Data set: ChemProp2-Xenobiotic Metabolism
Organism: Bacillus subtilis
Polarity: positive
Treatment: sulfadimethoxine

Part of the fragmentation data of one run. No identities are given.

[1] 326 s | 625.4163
BEGIN PEAKS
1) 59.050,13
2) 74.097,100
3) 147.186,8
4) 183.162,24
5) 185.159,35
END PEAKS

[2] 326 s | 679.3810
BEGIN PEAKS
1) 74.097,58
2) 96.079,10
3) 132.055,100
4) 134.052,21
5) 147.186,4
6) 183.162,22
7) 185.159,4
8) 205.144,17
9) 207.142,3
10) 241.121,12
11) 243.118,7
12) 350.187,8
13) 352.183,8
END PEAKS

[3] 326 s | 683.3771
BEGIN PEAKS
1) 59.050,4
2) 74.097,100
3) 75.101,4
4) 96.079,13
5) 132.055,99
6) 134.052,91
7) 147.186,6
8) 183.163,19
9) 185.160,20
10) 205.145,13
11) 207.142,15
12) 218.234,22
13) 241.121,4
14) 243.118,19
15) 245.115,8
16) 303.318,4
17) 352.182,9
18) 354.181,9
END PEAKS

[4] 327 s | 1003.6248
BEGIN PEAKS
1) 74.097,61
2) 147.186,15
3) 183.162,100
4) 185.159,29
5) 292.228,6
6) 294.224,4
7) 401.294,29
8) 403.291,32
9) 405.287,7
END PEAKS

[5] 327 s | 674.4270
BEGIN PEAKS
1) 59.050,5
2) 74.097,100
3) 147.185,15
4) 183.162,89
5) 185.159,18
6) 292.228,4
7) 303.345,3
END PEAKS

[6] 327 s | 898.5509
BEGIN PEAKS
1) 74.097,100
2) 75.100,4
3) 132.055,6
4) 147.186,18
5) 183.162,80
6) 184.166,6
7) 185.159,74
8) 217.773,8
9) 217.801,13
10) 292.229,4
11) 294.225,5
12) 303.330,4
13) 403.291,21
14) 405.289,21
15) 407.287,4
END PEAKS

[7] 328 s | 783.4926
BEGIN PEAKS
1) 74.097,92
2) 147.186,15
3) 183.162,100
4) 185.160,16
5) 217.255,14
6) 292.228,7
7) 303.337,3
8) 401.294,12
9) 403.290,7
END PEAKS

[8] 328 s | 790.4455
BEGIN PEAKS
1) 59.050,9
2) 59.953,6
3) 74.097,81
4) 96.079,9
5) 132.055,100
6) 134.052,41
7) 183.162,28
8) 185.160,23
9) 205.144,23
10) 220.229,10
11) 220.251,22
12) 241.122,10
13) 243.118,12
14) 303.328,9
15) 332.156,6
16) 350.187,15
17) 352.184,35
18) 354.179,11
END PEAKS

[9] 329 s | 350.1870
BEGIN PEAKS
1) 74.097,100
2) 89.060,4
3) 96.079,19
4) 132.055,69
END PEAKS

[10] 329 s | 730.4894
BEGIN PEAKS
1) 74.097,100
2) 147.186,13
3) 183.162,83
4) 185.159,16
5) 292.228,4
END PEAKS

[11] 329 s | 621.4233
BEGIN PEAKS
1) 74.097,100
2) 147.186,9
3) 183.162,48
4) 185.159,12
END PEAKS

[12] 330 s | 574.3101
BEGIN PEAKS
1) 59.050,4
2) 74.097,100
3) 75.100,5
4) 90.970,3
5) 96.079,9
6) 132.055,44
7) 134.052,63
8) 147.185,4
9) 183.163,4
10) 185.159,7
11) 207.142,7
12) 243.118,4
13) 303.318,6
END PEAKS

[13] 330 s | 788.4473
BEGIN PEAKS
1) 57.071,6
2) 59.050,28
3) 74.097,93
4) 96.079,5
5) 132.055,100
6) 134.052,20
7) 147.187,5
8) 183.163,39
9) 184.166,10
10) 185.160,20
11) 186.162,5
12) 205.145,19
13) 241.122,18
14) 243.117,5
15) 303.328,10
16) 350.187,30
17) 352.184,18
18) 470.408,5
END PEAKS

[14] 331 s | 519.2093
BEGIN PEAKS
1) 74.097,100
2) 147.186,4
3) 183.162,16
4) 190.013,3
5) 218.145,14
6) 303.330,4
END PEAKS

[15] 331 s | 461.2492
BEGIN PEAKS
1) 58.011,4
2) 74.097,100
3) 79.961,3
4) 96.079,23
5) 132.055,97
6) 134.052,35
7) 287.997,4
8) 303.321,5
END PEAKS

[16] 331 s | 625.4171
BEGIN PEAKS
1) 74.097,100
2) 147.186,9
3) 183.162,25
4) 185.159,35
END PEAKS

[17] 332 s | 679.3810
BEGIN PEAKS
1) 74.097,60
2) 96.079,10
3) 132.055,100
4) 134.052,20
5) 147.186,3
6) 183.162,19
7) 185.159,4
8) 205.144,14
9) 207.142,3
10) 241.121,13
11) 243.118,6
12) 350.186,8
13) 352.184,7
END PEAKS

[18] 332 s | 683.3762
BEGIN PEAKS
1) 74.097,92
2) 96.079,13
3) 132.055,98
4) 134.052,100
5) 147.185,7
6) 183.162,21
7) 185.159,19
8) 205.144,13
9) 207.142,16
10) 241.120,7
11) 243.118,22
12) 245.115,7
13) 303.315,3
14) 352.183,11
15) 354.179,12
END PEAKS

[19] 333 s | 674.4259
BEGIN PEAKS
1) 59.050,5
2) 74.097,100
3) 147.186,12
4) 183.162,75
5) 185.159,15
6) 292.228,3
7) 303.334,4
END PEAKS

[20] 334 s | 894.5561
BEGIN PEAKS
1) 74.097,83
2) 147.186,17
3) 183.162,100
4) 185.159,31
5) 292.228,6
6) 294.225,7
7) 401.295,17
8) 403.291,23
9) 405.288,6
END PEAKS

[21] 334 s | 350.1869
BEGIN PEAKS
1) 74.097,100
2) 96.079,17
3) 132.055,69
4) 303.329,4
END PEAKS

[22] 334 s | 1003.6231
BEGIN PEAKS
1) 74.097,58
2) 147.186,16
3) 183.162,100
4) 185.159,25
5) 217.260,20
6) 292.229,5
7) 303.316,4
8) 401.294,24
9) 403.291,25
10) 405.289,5
END PEAKS

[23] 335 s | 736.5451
BEGIN PEAKS
1) 57.071,8
2) 74.097,100
3) 147.186,6
4) 183.162,16
5) 185.159,28
6) 217.274,4
7) 439.204,3
8) 495.267,4
9) 551.328,3
END PEAKS

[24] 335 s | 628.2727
BEGIN PEAKS
1) 74.097,100
2) 75.100,4
3) 89.060,25
4) 133.087,11
5) 147.185,7
6) 177.112,4
7) 183.162,26
8) 185.159,14
9) 186.162,3
10) 190.013,5
11) 192.009,3
12) 299.079,8
13) 301.075,5
14) 303.330,8
END PEAKS

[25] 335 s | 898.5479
BEGIN PEAKS
1) 74.097,100
2) 132.055,7
3) 147.186,25
4) 183.162,81
5) 184.166,5
6) 185.159,69
7) 266.295,4
8) 294.225,8
9) 314.752,4
10) 403.238,5
11) 403.289,21
12) 405.289,20
13) 821.416,4
END PEAKS

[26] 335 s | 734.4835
BEGIN PEAKS
1) 74.097,100
2) 147.186,13
3) 183.162,50
4) 184.166,3
5) 185.159,47
6) 294.225,4
END PEAKS

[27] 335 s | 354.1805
BEGIN PEAKS
1) 55.055,3
2) 57.071,3
3) 74.097,100
4) 96.079,14
5) 132.055,23
6) 134.052,37
7) 302.154,4
8) 303.313,5
9) 303.347,5
END PEAKS

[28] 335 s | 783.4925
BEGIN PEAKS
1) 59.050,4
2) 63.903,3
3) 74.097,86
4) 147.185,14
5) 183.163,100
6) 185.159,14
7) 248.805,3
8) 292.228,7
9) 303.325,6
10) 401.293,11
11) 403.290,7
12) 778.879,3
END PEAKS

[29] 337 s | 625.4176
BEGIN PEAKS
1) 74.097,100
2) 147.186,10
3) 183.162,25
4) 185.159,34
END PEAKS

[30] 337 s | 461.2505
BEGIN PEAKS
1) 74.097,100
2) 83.901,5
3) 87.986,4
4) 91.925,5
5) 96.079,15
6) 100.067,5
7) 132.055,87
8) 134.052,30
9) 183.163,6
10) 217.994,17
11) 218.021,21
12) 303.325,9
END PEAKS

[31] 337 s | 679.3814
BEGIN PEAKS
1) 74.097,58
2) 96.079,8
3) 132.055,100
4) 134.052,20
5) 147.186,4
6) 183.162,20
7) 185.159,4
8) 205.144,14
9) 241.120,13
10) 243.119,6
11) 350.186,8
12) 352.184,7
END PEAKS

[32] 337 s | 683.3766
BEGIN PEAKS
1) 59.050,9
2) 74.097,99
3) 96.079,16
4) 132.055,100
5) 134.052,87
6) 183.162,18
7) 185.159,14
8) 205.144,16
9) 206.946,5
10) 207.141,15
11) 241.123,4
12) 243.118,15
13) 245.115,5
14) 303.337,13
15) 352.182,13
16) 354.178,12
17) 401.434,4
18) 419.992,4
END PEAKS

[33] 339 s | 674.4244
BEGIN PEAKS
1) 59.050,12
2) 63.041,4
3) 74.097,100
4) 135.900,5
5) 147.185,13
6) 183.162,96
7) 185.160,19
8) 219.108,5
9) 299.012,4
10) 303.341,9
END PEAKS

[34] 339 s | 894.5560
BEGIN PEAKS
1) 74.097,83
2) 147.186,17
3) 183.162,100
4) 185.159,32
5) 292.227,7
6) 294.225,6
7) 401.294,17
8) 403.291,26
9) 405.288,5
END PEAKS

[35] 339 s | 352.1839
BEGIN PEAKS
1) 74.097,100
2) 96.079,17
3) 132.055,45
4) 134.052,25
END PEAKS

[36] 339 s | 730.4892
BEGIN PEAKS
1) 74.097,100
2) 147.186,13
3) 183.162,90
4) 185.159,17
5) 292.228,4
END PEAKS

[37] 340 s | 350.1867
BEGIN PEAKS
1) 74.097,100
2) 96.079,18
3) 132.055,69
4) 220.242,4
END PEAKS

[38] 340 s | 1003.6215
BEGIN PEAKS
1) 74.097,77
2) 147.186,12
3) 183.162,100
4) 185.160,27
5) 251.996,5
6) 256.293,5
7) 263.718,5
8) 292.228,11
9) 401.294,26
10) 403.290,27
11) 405.285,6
12) 878.549,6
END PEAKS

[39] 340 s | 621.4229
BEGIN PEAKS
1) 74.097,100
2) 147.186,9
3) 183.162,50
4) 185.159,12
END PEAKS

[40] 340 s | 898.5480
BEGIN PEAKS
1) 66.038,6
2) 74.097,100
3) 84.076,6
4) 132.055,9
5) 147.186,14
6) 183.162,69
7) 184.166,9
8) 185.159,68
9) 294.223,8
10) 303.325,21
11) 403.290,20
12) 405.290,12
13) 462.791,7
END PEAKS

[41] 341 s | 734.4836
BEGIN PEAKS
1) 74.097,100
2) 147.186,14
3) 183.162,56
4) 184.166,4
5) 185.159,55
6) 294.225,4
END PEAKS

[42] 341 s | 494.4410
BEGIN PEAKS
1) 57.070,12
2) 58.023,5
3) 64.962,4
4) 74.097,100
5) 97.880,4
6) 218.226,9
7) 218.251,22
8) 303.343,9
9) 329.173,5
10) 384.220,4
END PEAKS

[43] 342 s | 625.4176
BEGIN PEAKS
1) 74.097,100
2) 75.101,3
3) 147.186,10
4) 183.162,25
5) 185.159,33
END PEAKS

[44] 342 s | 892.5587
BEGIN PEAKS
1) 74.097,61
2) 147.185,10
3) 183.162,100
4) 185.160,13
5) 218.145,11
6) 218.171,4
7) 292.227,7
8) 401.294,22
9) 403.292,12
END PEAKS

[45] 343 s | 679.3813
BEGIN PEAKS
1) 74.097,53
2) 96.079,8
3) 132.055,100
4) 134.052,17
5) 147.185,3
6) 183.163,19
7) 185.159,3
8) 205.145,14
9) 241.121,11
10) 243.117,5
11) 350.186,7
12) 352.184,7
END PEAKS

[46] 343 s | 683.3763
BEGIN PEAKS
1) 74.097,100
2) 96.078,12
3) 132.055,90
4) 134.052,98
5) 147.186,6
6) 154.845,6
7) 183.162,18
8) 185.159,17
9) 205.144,15
10) 207.141,11
11) 217.757,31
12) 217.783,12
13) 241.120,6
14) 243.117,14
15) 303.317,7
16) 352.181,10
17) 354.178,8
18) 479.501,5
END PEAKS

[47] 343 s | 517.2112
BEGIN PEAKS
1) 63.062,7
2) 74.097,100
3) 126.831,6
4) 175.864,7
5) 183.162,19
6) 273.175,6
7) 303.338,18
8) 335.726,6
END PEAKS

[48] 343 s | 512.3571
BEGIN PEAKS
1) 74.097,100
2) 89.060,6
3) 133.086,4
4) 147.186,8
5) 183.162,27
6) 185.160,11
END PEAKS

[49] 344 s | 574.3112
BEGIN PEAKS
1) 74.097,100
2) 75.100,10
3) 95.057,5
4) 96.079,7
5) 127.892,5
6) 132.056,45
7) 134.052,58
8) 207.140,6
9) 303.316,10
10) 303.350,6
END PEAKS

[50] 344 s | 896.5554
BEGIN PEAKS
1) 74.097,100
2) 147.186,14
3) 183.162,93
4) 185.160,61
5) 292.227,7
6) 294.225,5
7) 303.331,5
8) 354.313,3
9) 401.293,8
10) 403.291,19
11) 405.289,10
12) 669.934,3
END PEAKS

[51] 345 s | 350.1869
BEGIN PEAKS
1) 74.097,100
2) 96.079,19
3) 132.055,77
4) 220.238,5
END PEAKS

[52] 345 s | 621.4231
BEGIN PEAKS
1) 74.097,100
2) 147.186,9
3) 183.162,50
4) 185.159,12
END PEAKS

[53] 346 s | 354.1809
BEGIN PEAKS
1) 74.097,100
2) 75.880,4
3) 96.079,13
4) 132.055,18
5) 134.052,37
6) 217.261,39
7) 286.316,4
8) 303.335,8
END PEAKS

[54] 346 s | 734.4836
BEGIN PEAKS
1) 74.097,100
2) 147.186,13
3) 183.163,44
4) 184.166,3
5) 185.160,42
END PEAKS

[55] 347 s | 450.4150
BEGIN PEAKS
1) 57.071,10
2) 74.097,100
3) 77.989,5
4) 107.124,5
5) 133.841,4
6) 140.030,5
7) 153.992,5
8) 233.215,5
9) 289.986,6
10) 303.322,10
11) 307.723,5
12) 321.038,5
13) 370.300,5
END PEAKS

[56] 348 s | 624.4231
BEGIN PEAKS
1) 74.097,100
2) 75.100,16
3) 147.186,7
4) 183.162,27
5) 184.166,12
6) 185.160,18
7) 186.163,9
END PEAKS

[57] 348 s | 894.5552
BEGIN PEAKS
1) 74.097,100
2) 147.185,21
3) 183.162,100
4) 185.159,30
5) 292.227,6
6) 294.225,5
7) 303.313,7
8) 303.345,5
9) 401.295,9
10) 403.292,24
11) 405.287,4
12) 778.835,4
END PEAKS

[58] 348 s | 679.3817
BEGIN PEAKS
1) 74.097,61
2) 96.079,11
3) 132.055,100
4) 134.052,17
5) 147.185,6
6) 183.162,25
7) 185.160,6
8) 205.145,17
9) 241.121,16
10) 243.119,7
11) 350.186,9
12) 352.184,9
END PEAKS

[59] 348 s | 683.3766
BEGIN PEAKS
1) 74.097,92
2) 96.079,10
3) 132.055,98
4) 134.052,100
5) 147.186,7
6) 183.162,20
7) 185.160,14
8) 205.146,15
9) 207.141,9
10) 241.120,8
11) 243.119,15
12) 245.116,7
13) 256.078,6
14) 303.326,10
15) 352.185,12
16) 354.183,13
17) 643.460,6
END PEAKS

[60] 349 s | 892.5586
BEGIN PEAKS
1) 74.097,81
2) 124.031,3
3) 147.185,18
4) 183.163,100
5) 185.159,13
6) 218.800,19
7) 292.227,10
8) 303.332,5
9) 401.293,29
10) 403.290,13
11) 556.109,4
END PEAKS

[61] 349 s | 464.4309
BEGIN PEAKS
1) 57.071,11
2) 74.097,100
3) 198.777,4
4) 219.171,4
5) 303.334,10
END PEAKS

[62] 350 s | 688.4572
BEGIN PEAKS
1) 57.071,11
2) 74.097,100
3) 133.102,24
4) 147.081,4
END PEAKS

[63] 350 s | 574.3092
BEGIN PEAKS
1) 56.904,5
2) 74.097,100
3) 96.079,8
4) 132.055,43
5) 134.052,71
6) 185.160,7
7) 218.151,40
8) 259.055,9
9) 275.762,6
10) 303.327,9
11) 500.988,6
END PEAKS

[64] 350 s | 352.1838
BEGIN PEAKS
1) 74.097,100
2) 96.079,18
3) 132.055,48
4) 134.052,24
END PEAKS

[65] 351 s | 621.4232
BEGIN PEAKS
1) 74.097,100
2) 147.186,9
3) 183.162,47
4) 185.160,12
END PEAKS

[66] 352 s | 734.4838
BEGIN PEAKS
1) 74.097,100
2) 147.186,13
3) 183.162,56
4) 184.166,3
5) 185.159,53
6) 218.237,4
7) 294.227,4
END PEAKS

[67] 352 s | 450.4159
BEGIN PEAKS
1) 57.070,10
2) 57.952,5
3) 74.097,100
4) 106.081,5
5) 286.213,6
6) 303.322,7
END PEAKS

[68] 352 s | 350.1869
BEGIN PEAKS
1) 74.097,100
2) 96.079,17
3) 132.055,67
END PEAKS

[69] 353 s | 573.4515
BEGIN PEAKS
1) 57.071,5
2) 74.097,100
3) 82.891,4
4) 84.071,4
5) 132.055,22
6) 134.052,14
7) 217.915,31
8) 303.318,6
9) 305.294,4
10) 331.410,4
11) 417.448,4
12) 445.793,5
END PEAKS

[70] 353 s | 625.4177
BEGIN PEAKS
1) 74.097,100
2) 147.186,9
3) 183.162,25
4) 185.159,36
END PEAKS

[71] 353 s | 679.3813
BEGIN PEAKS
1) 74.097,53
2) 96.079,9
3) 132.055,100
4) 134.052,18
5) 147.186,5
6) 183.162,18
7) 185.159,4
8) 205.144,15
9) 241.121,12
10) 243.117,6
11) 350.188,8
12) 352.185,6
END PEAKS

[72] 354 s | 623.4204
BEGIN PEAKS
1) 74.097,100
2) 147.186,9
3) 183.162,41
4) 185.159,26
END PEAKS

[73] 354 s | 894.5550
BEGIN PEAKS
1) 74.097,97
2) 84.068,5
3) 147.185,18
4) 162.122,4
5) 183.162,100
6) 185.159,32
7) 216.107,4
8) 331.746,4
9) 401.292,14
10) 403.290,21
END PEAKS

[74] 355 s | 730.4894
BEGIN PEAKS
1) 74.097,100
2) 147.186,15
3) 183.162,93
4) 185.159,19
5) 292.228,6
END PEAKS
